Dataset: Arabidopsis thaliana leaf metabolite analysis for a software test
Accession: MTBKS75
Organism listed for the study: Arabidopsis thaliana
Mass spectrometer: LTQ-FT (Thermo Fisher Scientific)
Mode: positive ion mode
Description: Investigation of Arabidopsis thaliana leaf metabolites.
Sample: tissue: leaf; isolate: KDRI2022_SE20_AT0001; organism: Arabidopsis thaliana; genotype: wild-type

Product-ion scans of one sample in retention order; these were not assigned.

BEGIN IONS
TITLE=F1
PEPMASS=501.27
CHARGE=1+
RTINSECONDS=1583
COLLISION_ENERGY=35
321.24 100
339.22 92
483.21 19
247.26 12
265.18 11
441.31 10
229.22 8
457.27 5
201.22 5
465.15 4
211.34 3
447.22 3
END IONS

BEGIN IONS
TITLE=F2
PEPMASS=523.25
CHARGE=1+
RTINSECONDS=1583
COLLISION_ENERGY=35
361.23 100
259.16 28
203.24 8
343.36 7
362.19 6
331.19 4
287.09 4
END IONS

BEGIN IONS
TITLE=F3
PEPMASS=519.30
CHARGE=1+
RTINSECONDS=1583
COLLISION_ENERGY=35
475.15 100
492.84 81
433.13 80
195.12 69
501.32 63
402.83 62
359.17 38
378.48 34
474.24 32
454.81 29
357.28 28
445.72 28
400.21 24
327.77 22
END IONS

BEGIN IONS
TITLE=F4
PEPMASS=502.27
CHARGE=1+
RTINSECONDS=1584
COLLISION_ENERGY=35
322.19 100
340.27 76
334.83 64
484.23 57
339.20 30
321.27 22
458.39 20
442.47 19
448.40 17
230.09 16
247.23 15
316.91 15
231.03 14
441.50 14
END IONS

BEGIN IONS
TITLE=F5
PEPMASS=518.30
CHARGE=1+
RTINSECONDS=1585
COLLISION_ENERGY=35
500.41 100
474.00 67
490.40 53
360.84 47
501.39 46
401.12 43
347.24 40
256.09 36
402.29 32
440.32 31
469.34 30
460.23 28
432.50 25
431.11 24
END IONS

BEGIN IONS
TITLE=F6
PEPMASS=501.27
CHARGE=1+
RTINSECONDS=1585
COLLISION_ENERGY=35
321.21 100
339.21 95
483.24 38
247.23 32
457.21 12
265.23 10
363.25 9
229.39 7
429.38 6
447.20 6
438.41 5
465.01 4
201.19 4
455.14 4
END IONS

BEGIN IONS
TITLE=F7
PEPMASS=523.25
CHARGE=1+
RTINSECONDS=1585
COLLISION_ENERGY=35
361.22 100
259.05 26
203.22 9
343.25 7
362.20 6
END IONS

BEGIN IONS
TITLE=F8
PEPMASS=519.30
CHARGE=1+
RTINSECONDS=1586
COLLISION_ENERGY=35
475.27 100
501.18 42
510.22 40
401.24 22
370.79 19
460.37 18
402.85 17
435.27 17
332.84 17
325.50 16
384.93 13
353.02 13
195.08 12
279.18 12
END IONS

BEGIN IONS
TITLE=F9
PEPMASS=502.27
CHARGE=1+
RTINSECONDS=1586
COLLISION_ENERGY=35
322.14 100
484.15 82
340.21 71
334.99 63
321.37 36
317.12 31
483.09 29
231.16 27
339.24 24
248.39 21
466.45 20
363.20 17
463.22 17
230.32 15
END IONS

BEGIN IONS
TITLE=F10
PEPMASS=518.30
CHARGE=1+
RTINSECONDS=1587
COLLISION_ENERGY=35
474.07 100
401.09 72
327.17 44
500.36 43
491.09 41
475.13 39
403.26 39
498.08 33
470.87 26
402.49 23
324.25 23
184.16 20
424.16 19
432.05 18
END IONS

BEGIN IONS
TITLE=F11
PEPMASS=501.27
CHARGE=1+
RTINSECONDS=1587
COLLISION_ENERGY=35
339.28 100
321.22 91
483.12 35
247.18 17
457.23 16
465.26 11
229.31 11
384.97 9
403.06 6
441.44 6
201.03 5
455.17 5
145.34 5
265.23 5
END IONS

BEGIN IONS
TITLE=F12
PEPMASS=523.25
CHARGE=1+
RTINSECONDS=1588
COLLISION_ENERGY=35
361.20 100
259.05 35
362.25 7
343.27 6
203.10 6
479.23 4
505.36 4
373.13 3
END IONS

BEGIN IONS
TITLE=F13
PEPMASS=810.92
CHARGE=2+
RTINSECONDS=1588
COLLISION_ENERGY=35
736.51 100
679.76 36
680.43 27
1164.46 18
722.75 16
787.88 16
665.75 11
793.19 11
1165.49 9
1065.39 9
788.51 7
737.36 7
666.46 7
1221.54 6
END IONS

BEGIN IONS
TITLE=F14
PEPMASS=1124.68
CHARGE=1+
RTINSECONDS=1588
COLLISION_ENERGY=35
1066.60 100
1065.61 66
1106.60 24
1105.62 17
995.69 8
994.60 6
1096.71 4
1038.63 4
END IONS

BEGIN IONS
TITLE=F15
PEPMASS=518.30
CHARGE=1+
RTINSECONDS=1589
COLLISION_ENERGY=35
474.20 100
500.29 77
381.72 72
401.06 58
402.17 39
483.23 30
415.96 29
383.91 28
504.29 27
472.09 24
475.35 22
283.28 21
488.65 21
482.13 21
END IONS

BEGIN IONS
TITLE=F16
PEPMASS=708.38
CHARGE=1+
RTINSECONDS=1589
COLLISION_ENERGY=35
690.00 100
553.46 70
571.26 64
664.34 44
676.17 42
623.31 35
378.11 32
592.08 29
573.75 27
672.71 23
665.85 23
677.29 22
607.26 21
411.11 19
END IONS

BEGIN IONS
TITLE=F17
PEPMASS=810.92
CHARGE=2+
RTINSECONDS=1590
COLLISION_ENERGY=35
736.31 100
680.05 87
736.93 79
788.04 30
1164.57 28
722.50 26
666.00 24
1165.46 20
793.16 17
1065.45 13
1221.48 10
680.92 10
1066.55 8
728.08 8
END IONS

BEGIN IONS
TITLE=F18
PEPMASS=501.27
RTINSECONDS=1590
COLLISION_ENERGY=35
321.20 100
457.10 99
339.10 74
483.23 64
247.14 44
264.93 33
484.22 32
414.55 30
234.89 24
485.91 24
415.45 23
363.15 21
288.73 18
465.25 18
END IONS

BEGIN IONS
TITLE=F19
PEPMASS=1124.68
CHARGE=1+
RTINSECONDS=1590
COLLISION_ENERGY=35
1066.62 100
1065.75 57
1106.66 26
1105.76 11
995.61 8
1038.60 5
1096.67 4
994.62 4
END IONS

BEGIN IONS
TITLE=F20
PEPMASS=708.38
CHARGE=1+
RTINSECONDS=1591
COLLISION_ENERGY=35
689.98 100
595.36 49
591.87 48
664.51 32
537.30 29
686.88 29
676.28 29
641.70 29
622.38 24
663.43 23
677.24 23
626.71 23
617.01 22
539.41 22
END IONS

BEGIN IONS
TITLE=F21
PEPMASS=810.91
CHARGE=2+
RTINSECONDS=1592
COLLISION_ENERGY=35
736.53 100
679.98 51
1164.50 14
665.95 13
793.17 11
788.50 11
1165.53 10
722.54 10
787.78 8
1065.44 8
1221.42 8
737.38 7
994.26 5
1222.48 5
END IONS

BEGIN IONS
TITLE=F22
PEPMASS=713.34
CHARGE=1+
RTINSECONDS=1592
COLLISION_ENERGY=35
551.26 100
552.34 8
365.07 3
421.19 3
END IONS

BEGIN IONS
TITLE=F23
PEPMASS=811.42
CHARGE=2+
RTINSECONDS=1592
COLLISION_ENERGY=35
736.55 100
680.02 59
737.44 25
788.47 17
1164.48 16
722.57 13
1165.52 12
666.44 11
680.91 10
787.76 9
1065.39 9
801.70 8
665.75 8
793.19 7
END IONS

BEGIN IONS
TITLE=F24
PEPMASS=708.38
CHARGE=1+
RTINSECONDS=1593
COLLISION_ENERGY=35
690.41 100
677.60 34
499.35 32
691.31 29
625.27 27
602.02 23
694.69 20
680.26 19
481.13 17
678.32 15
664.27 15
673.34 15
622.15 15
430.82 14
END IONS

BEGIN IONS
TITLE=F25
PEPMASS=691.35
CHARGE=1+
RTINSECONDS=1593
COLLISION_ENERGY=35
673.00 100
603.34 82
673.68 65
674.47 53
646.98 50
643.33 49
647.59 43
528.96 26
287.38 25
530.30 24
587.27 24
526.53 24
365.34 23
564.28 23
END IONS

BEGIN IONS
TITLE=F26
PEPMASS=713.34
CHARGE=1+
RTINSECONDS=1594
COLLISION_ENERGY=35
551.23 100
552.16 9
365.13 3
END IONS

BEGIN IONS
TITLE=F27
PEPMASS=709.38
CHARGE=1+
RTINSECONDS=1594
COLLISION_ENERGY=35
691.30 100
621.33 49
677.32 46
519.93 41
636.36 30
375.09 28
607.23 27
678.16 24
663.27 23
673.35 21
353.53 18
343.25 18
665.32 17
638.44 16
END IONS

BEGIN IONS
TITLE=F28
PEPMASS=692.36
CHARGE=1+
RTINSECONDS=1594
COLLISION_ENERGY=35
674.27 100
593.36 53
365.18 50
599.70 39
648.23 31
656.47 26
561.45 26
443.14 25
610.68 25
431.33 24
553.61 23
557.44 23
631.72 18
512.46 17
END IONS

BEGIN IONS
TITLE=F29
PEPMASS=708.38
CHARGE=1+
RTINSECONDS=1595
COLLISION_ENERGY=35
365.50 100
352.25 79
679.27 73
690.31 67
691.50 66
666.00 61
543.47 56
681.62 35
592.06 28
509.26 26
366.21 25
545.14 18
644.23 14
664.32 14
END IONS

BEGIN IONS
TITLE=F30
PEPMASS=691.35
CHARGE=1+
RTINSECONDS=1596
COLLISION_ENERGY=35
529.28 100
367.21 91
275.29 68
547.10 55
673.37 48
637.24 38
619.60 33
561.30 27
562.24 26
674.19 25
349.61 24
641.44 22
605.52 22
293.19 21
END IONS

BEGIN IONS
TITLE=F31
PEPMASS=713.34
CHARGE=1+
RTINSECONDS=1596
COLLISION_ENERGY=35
551.24 100
552.30 9
END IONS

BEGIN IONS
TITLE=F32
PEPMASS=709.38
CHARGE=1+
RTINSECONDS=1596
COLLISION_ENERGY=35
691.41 100
677.29 62
547.34 61
485.34 47
665.35 40
528.86 39
638.71 35
690.49 32
633.37 30
680.14 26
561.31 24
410.25 23
617.17 19
554.64 19
END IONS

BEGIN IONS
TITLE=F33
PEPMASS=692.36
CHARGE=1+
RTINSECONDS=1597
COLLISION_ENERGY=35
648.15 100
674.35 72
670.86 63
611.76 57
668.52 49
638.44 44
367.00 42
620.75 42
527.19 37
298.36 32
368.05 32
630.79 30
381.14 29
450.42 29
END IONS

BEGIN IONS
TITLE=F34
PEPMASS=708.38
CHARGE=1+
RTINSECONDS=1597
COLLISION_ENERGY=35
677.19 100
648.28 74
664.29 70
676.32 52
455.51 48
499.35 45
678.07 38
634.34 37
666.10 32
482.21 26
532.54 25
621.44 25
605.49 25
352.52 25
END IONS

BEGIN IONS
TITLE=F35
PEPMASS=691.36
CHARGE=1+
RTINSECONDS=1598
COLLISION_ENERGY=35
367.26 100
349.16 85
647.44 75
527.29 37
590.42 33
663.17 31
673.54 31
375.03 30
507.05 28
603.30 27
511.54 23
655.10 22
419.38 22
402.83 14
END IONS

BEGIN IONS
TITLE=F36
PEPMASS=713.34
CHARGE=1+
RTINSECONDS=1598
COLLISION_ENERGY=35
551.26 100
552.34 11
365.18 4
389.24 3
421.17 3
END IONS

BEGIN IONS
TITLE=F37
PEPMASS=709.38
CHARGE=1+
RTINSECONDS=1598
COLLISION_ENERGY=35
691.26 100
677.13 97
678.27 41
610.31 34
681.09 28
530.29 27
665.45 26
666.64 26
623.29 24
511.04 23
497.01 22
549.08 18
620.03 17
365.28 17
END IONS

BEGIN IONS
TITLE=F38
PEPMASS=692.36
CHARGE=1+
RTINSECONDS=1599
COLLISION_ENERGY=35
350.37 100
674.44 77
484.21 65
618.22 63
550.34 59
284.21 55
656.45 54
390.29 50
349.41 44
630.32 36
604.13 34
681.90 34
620.33 34
276.42 31
END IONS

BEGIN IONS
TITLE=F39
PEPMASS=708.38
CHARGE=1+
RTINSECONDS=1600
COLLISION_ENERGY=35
691.20 100
677.23 62
602.03 33
690.20 27
678.49 22
470.12 11
677.87 11
526.42 11
676.09 10
621.50 10
539.29 9
591.39 9
245.38 9
680.05 9
END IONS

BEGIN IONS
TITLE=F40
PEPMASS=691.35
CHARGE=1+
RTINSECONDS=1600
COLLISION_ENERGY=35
673.40 100
645.50 91
275.23 81
674.36 81
367.12 67
464.00 64
349.29 64
602.95 52
335.13 46
659.23 38
523.09 35
631.39 30
571.87 27
504.25 20
END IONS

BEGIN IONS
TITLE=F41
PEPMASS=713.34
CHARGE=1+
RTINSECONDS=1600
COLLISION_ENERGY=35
551.23 100
552.27 9
365.06 3
389.28 3
END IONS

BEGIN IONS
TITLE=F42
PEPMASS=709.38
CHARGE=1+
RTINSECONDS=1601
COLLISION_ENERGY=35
691.18 100
677.18 79
664.97 46
692.10 37
674.35 32
678.20 23
680.29 18
407.50 15
365.28 13
665.64 13
605.86 12
673.58 11
618.32 11
397.22 10
END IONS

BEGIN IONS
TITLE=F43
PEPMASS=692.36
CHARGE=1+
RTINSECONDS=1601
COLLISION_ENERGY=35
673.78 100
582.27 88
521.33 87
648.08 59
367.50 55
349.33 55
674.40 51
675.25 51
446.17 48
649.12 45
636.50 44
530.63 39
573.71 38
368.38 36
END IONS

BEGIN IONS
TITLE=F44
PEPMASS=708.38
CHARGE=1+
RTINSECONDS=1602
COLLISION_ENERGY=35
677.07 100
691.28 90
607.09 62
509.42 46
694.09 38
492.42 31
679.17 30
648.13 30
497.15 28
680.23 27
623.57 18
591.25 18
681.18 16
420.34 15
END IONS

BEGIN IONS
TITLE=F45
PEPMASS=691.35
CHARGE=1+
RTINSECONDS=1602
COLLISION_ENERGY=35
647.41 100
603.29 64
593.96 46
633.77 44
629.57 39
588.92 39
349.30 35
673.36 28
283.27 26
640.86 22
601.26 22
367.28 20
315.35 19
442.37 19
END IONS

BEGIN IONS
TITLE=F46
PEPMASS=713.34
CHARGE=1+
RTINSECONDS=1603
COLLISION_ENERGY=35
551.22 100
552.27 9
365.11 3
END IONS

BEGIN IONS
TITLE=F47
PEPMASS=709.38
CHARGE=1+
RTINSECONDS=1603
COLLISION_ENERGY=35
691.33 100
665.29 83
692.24 80
678.43 73
677.36 70
690.64 66
679.48 55
649.23 47
694.43 33
663.26 32
647.10 28
604.82 28
620.29 23
591.16 19
END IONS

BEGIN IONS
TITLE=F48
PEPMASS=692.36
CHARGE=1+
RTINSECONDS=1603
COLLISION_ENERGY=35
673.98 100
648.29 60
604.36 47
670.24 41
572.49 36
611.18 27
511.20 22
674.66 19
616.48 17
561.69 15
524.08 14
443.96 14
601.52 14
629.67 14
END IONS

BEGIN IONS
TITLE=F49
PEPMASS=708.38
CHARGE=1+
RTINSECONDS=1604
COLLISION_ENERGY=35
690.35 100
691.41 61
678.17 42
573.97 32
468.15 31
693.22 30
677.21 24
405.02 23
664.30 23
509.36 22
634.35 21
595.51 20
582.43 20
352.15 20
END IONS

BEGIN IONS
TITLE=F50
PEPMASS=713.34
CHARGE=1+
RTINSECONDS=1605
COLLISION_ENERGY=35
551.24 100
552.28 10
365.17 4
END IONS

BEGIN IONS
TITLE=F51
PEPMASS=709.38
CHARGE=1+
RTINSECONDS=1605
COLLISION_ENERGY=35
691.11 100
663.03 79
665.28 75
677.11 73
680.16 56
673.18 48
659.26 33
619.11 28
695.26 26
628.86 24
645.58 22
671.11 22
635.15 21
499.15 20
END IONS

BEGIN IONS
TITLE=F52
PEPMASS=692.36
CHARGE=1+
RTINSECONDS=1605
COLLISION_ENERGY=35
648.41 100
674.30 70
634.48 58
601.70 54
657.57 49
646.28 46
349.24 41
604.59 31
571.16 30
530.12 30
563.58 29
562.23 28
568.88 26
465.66 25
END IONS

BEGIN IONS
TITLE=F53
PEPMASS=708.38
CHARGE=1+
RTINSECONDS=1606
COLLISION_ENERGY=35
694.25 100
691.33 85
664.14 80
596.51 50
595.47 47
690.42 44
411.24 39
620.27 37
607.15 33
546.24 32
525.26 30
547.21 29
537.34 28
654.97 28
END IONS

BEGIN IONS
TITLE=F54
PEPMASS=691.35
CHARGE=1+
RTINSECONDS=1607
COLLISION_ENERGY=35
647.22 100
673.00 79
603.07 66
659.09 65
665.33 42
609.58 27
529.29 25
443.48 23
645.05 21
629.20 21
499.34 20
511.38 18
638.46 18
359.23 18
END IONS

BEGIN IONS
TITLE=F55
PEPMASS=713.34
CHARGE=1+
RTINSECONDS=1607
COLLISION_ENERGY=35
551.25 100
552.25 9
END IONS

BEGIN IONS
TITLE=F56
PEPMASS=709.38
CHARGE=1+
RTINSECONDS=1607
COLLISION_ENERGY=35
665.12 100
663.21 51
691.06 47
692.10 37
497.03 27
469.31 26
678.34 26
623.00 26
375.34 25
647.02 24
695.17 24
579.13 23
596.25 21
677.21 21
END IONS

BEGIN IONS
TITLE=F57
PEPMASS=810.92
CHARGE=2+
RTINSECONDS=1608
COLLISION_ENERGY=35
736.32 100
679.98 71
737.01 53
1164.47 22
666.03 21
722.55 21
787.97 19
1165.46 13
1221.48 10
680.88 10
1065.39 9
1222.57 8
793.61 7
727.76 6
END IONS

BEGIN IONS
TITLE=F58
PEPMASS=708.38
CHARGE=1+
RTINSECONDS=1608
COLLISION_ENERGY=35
690.12 100
664.17 83
691.36 71
694.22 71
588.20 69
596.28 53
548.29 48
678.36 48
663.03 47
335.11 42
629.31 38
644.93 34
632.27 33
672.10 31
END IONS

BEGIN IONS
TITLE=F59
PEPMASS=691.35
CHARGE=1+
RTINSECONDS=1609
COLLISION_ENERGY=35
647.29 100
673.42 28
529.41 20
644.90 18
424.99 16
658.29 15
349.11 13
437.21 13
655.20 12
672.73 12
601.58 12
472.80 12
568.12 11
603.32 11
END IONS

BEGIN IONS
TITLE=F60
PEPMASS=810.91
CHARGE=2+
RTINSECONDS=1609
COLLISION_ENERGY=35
736.28 100
680.01 82
736.93 69
1164.51 28
788.07 28
666.00 26
722.27 14
1165.54 12
1221.53 11
793.47 11
722.95 9
1065.52 9
1222.55 7
801.68 7
END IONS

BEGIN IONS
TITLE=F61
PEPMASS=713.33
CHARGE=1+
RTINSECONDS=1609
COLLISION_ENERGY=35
551.22 100
552.22 10
365.18 4
END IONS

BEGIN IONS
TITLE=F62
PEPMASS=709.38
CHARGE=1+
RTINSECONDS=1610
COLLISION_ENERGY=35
691.03 100
664.88 57
662.84 32
547.41 26
692.13 24
678.24 21
673.35 21
375.20 20
619.34 19
694.33 18
677.24 18
365.18 18
539.63 15
445.26 15
END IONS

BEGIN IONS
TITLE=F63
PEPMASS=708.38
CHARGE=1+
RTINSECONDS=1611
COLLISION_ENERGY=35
690.27 100
677.81 84
664.18 71
596.44 60
679.04 58
673.29 52
590.31 50
694.08 43
442.33 42
349.49 41
691.41 39
672.30 34
592.19 34
321.39 33
END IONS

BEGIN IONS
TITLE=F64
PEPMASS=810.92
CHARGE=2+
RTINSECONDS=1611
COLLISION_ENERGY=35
736.51 100
680.02 46
788.12 20
1164.49 19
1165.53 10
737.39 9
665.76 8
793.21 8
722.28 8
1065.42 8
666.40 7
1221.59 7
680.96 6
727.85 5
END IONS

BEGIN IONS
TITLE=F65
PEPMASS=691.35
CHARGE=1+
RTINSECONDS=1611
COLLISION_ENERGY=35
673.20 100
647.16 85
561.28 24
568.21 23
611.41 22
659.07 20
603.32 19
604.99 16
654.95 14
431.44 14
644.82 12
519.00 12
610.27 11
529.06 9
END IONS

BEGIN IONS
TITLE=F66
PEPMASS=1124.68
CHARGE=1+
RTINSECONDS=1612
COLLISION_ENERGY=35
1066.60 100
1065.60 80
1106.63 28
1105.61 18
994.61 7
995.59 6
1096.62 4
1037.57 4
1038.51 4
END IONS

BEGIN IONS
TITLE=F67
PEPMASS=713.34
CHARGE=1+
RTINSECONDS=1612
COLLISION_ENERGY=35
551.26 100
552.25 10
365.10 4
END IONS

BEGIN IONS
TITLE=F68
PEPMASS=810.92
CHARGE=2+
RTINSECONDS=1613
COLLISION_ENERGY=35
736.26 100
736.96 75
679.73 57
680.43 35
722.53 26
1164.49 26
787.84 19
788.52 17
1065.42 17
665.77 16
1221.52 16
793.14 14
1165.50 14
666.43 10
END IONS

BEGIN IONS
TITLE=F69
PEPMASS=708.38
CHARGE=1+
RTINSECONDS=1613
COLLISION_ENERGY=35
690.13 100
321.21 77
691.24 50
665.25 45
663.11 44
635.19 34
627.00 31
619.04 29
654.42 29
622.33 29
677.23 29
680.85 26
626.39 26
661.81 22
END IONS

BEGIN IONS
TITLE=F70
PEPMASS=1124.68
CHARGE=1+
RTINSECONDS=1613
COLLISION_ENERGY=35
1066.49 100
1106.64 25
995.67 6
1096.60 4
END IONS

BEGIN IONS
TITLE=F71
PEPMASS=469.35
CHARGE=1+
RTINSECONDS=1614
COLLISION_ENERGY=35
420.54 100
451.22 66
335.10 53
409.61 48
425.14 48
335.90 44
452.21 36
433.15 31
423.25 31
426.29 29
460.43 24
271.27 21
454.82 17
403.16 16
END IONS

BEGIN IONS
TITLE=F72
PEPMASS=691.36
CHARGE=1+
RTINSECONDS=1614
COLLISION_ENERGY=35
673.07 100
647.14 95
659.21 91
529.24 56
609.91 44
655.05 41
645.16 38
619.34 32
603.28 25
568.01 25
639.66 25
519.75 19
401.14 17
488.19 17
END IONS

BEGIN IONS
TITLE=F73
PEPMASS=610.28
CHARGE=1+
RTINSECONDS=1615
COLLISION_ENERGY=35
448.15 100
397.21 91
398.21 26
449.25 25
577.21 23
195.10 15
436.18 14
578.28 12
368.10 12
365.21 11
236.24 7
366.26 4
592.17 4
END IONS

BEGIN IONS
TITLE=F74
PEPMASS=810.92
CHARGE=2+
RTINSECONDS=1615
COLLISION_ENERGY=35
736.30 100
679.99 93
737.01 80
1164.55 27
722.54 24
788.45 16
787.81 16
793.19 16
1221.61 15
1165.52 15
727.63 13
1065.46 13
665.72 10
666.33 10
END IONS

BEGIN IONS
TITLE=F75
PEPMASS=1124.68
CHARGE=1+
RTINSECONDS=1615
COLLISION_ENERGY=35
1066.60 100
1065.69 79
1106.69 25
1105.71 19
995.64 6
994.57 6
1038.66 4
1096.63 4
END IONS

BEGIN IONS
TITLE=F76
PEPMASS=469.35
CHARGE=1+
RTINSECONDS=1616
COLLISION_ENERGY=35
425.21 100
420.63 53
452.14 52
451.04 51
459.91 39
212.98 34
433.57 32
387.98 29
458.91 27
382.21 26
330.84 24
365.93 24
383.28 23
360.91 22
END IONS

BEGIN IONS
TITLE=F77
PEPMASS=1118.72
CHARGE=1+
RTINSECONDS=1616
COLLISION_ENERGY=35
833.03 100
1100.38 50
949.68 47
1071.59 46
508.58 31
888.33 31
439.27 29
996.69 28
956.67 25
679.06 24
1073.73 19
1082.46 18
726.98 18
938.88 16
END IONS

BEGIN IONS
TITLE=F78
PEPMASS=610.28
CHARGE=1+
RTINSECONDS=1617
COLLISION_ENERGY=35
448.21 100
397.22 99
398.24 25
449.17 24
577.21 21
195.15 14
436.11 14
365.15 12
368.31 10
578.16 8
236.18 7
592.15 4
366.18 4
END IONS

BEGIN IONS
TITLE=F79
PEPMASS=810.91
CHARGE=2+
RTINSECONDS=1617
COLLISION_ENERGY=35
736.51 100
680.00 50
722.47 16
1164.45 15
666.00 13
787.77 12
788.46 10
1065.44 9
793.24 9
1165.56 9
737.38 8
1221.51 7
1222.49 4
680.88 4
END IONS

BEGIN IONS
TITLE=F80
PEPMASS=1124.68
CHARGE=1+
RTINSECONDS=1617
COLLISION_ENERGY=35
1066.61 100
1065.70 66
1106.59 29
1105.57 12
995.58 8
994.52 5
1038.62 4
1096.70 4
END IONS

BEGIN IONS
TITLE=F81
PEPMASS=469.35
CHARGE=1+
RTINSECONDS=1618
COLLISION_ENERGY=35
451.37 100
425.12 97
420.58 73
335.37 67
460.81 54
383.07 54
439.92 51
452.27 40
410.35 38
444.57 36
433.16 35
422.79 34
342.59 33
447.74 32
END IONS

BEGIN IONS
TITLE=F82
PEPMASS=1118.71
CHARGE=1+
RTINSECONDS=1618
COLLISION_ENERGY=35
1099.98 100
820.16 71
956.18 64
745.81 60
1074.45 57
634.65 53
1020.89 53
560.44 52
467.39 49
654.71 37
940.32 33
1047.52 26
724.35 26
779.07 24
END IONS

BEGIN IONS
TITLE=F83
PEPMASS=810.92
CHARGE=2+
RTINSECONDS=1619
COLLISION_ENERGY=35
736.52 100
679.97 55
1164.52 19
788.00 19
665.98 14
722.57 13
1165.55 11
793.12 10
737.44 9
1065.44 8
1221.56 7
994.43 5
680.88 5
727.67 5
END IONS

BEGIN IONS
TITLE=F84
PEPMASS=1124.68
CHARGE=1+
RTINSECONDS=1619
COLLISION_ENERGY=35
1066.59 100
1065.60 70
1106.62 25
1105.62 14
995.59 7
994.58 6
1038.58 5
1096.63 3
END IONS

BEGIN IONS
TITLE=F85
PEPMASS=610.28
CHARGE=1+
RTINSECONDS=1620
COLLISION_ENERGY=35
397.20 100
448.15 97
398.27 25
449.21 24
577.20 22
195.13 15
436.09 15
365.17 12
368.06 12
578.22 9
236.19 9
366.16 5
592.28 4
437.14 3
END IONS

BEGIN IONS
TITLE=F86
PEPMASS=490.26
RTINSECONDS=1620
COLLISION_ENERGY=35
349.20 100
472.06 7
275.20 5
END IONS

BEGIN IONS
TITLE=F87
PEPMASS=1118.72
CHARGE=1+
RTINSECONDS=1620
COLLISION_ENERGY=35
956.48 100
1087.62 92
808.81 69
937.94 66
791.48 61
1086.19 58
942.30 57
1099.94 56
1063.08 50
1055.08 49
794.14 47
989.36 46
1052.48 40
1067.50 37
END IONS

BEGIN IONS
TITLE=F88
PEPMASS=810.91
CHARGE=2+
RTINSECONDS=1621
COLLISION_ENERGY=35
680.05 100
736.27 99
737.01 74
788.06 35
1164.50 31
722.54 25
665.82 18
1165.49 18
793.09 17
1221.51 15
1065.52 13
666.48 11
1222.48 7
1066.45 7
END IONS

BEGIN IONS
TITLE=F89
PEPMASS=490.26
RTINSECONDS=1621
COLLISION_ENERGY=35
349.22 100
472.24 7
275.31 5
293.28 4
END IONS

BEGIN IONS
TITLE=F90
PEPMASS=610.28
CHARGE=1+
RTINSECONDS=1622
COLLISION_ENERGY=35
448.19 100
397.24 98
398.20 29
449.15 27
577.21 21
195.16 14
436.10 12
365.17 11
368.15 11
578.19 9
236.18 8
592.14 4
369.22 4
366.20 3
END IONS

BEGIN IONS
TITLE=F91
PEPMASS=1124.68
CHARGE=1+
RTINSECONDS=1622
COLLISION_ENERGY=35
1066.59 100
1106.65 23
1065.58 22
995.58 6
1105.79 6
1038.54 4
END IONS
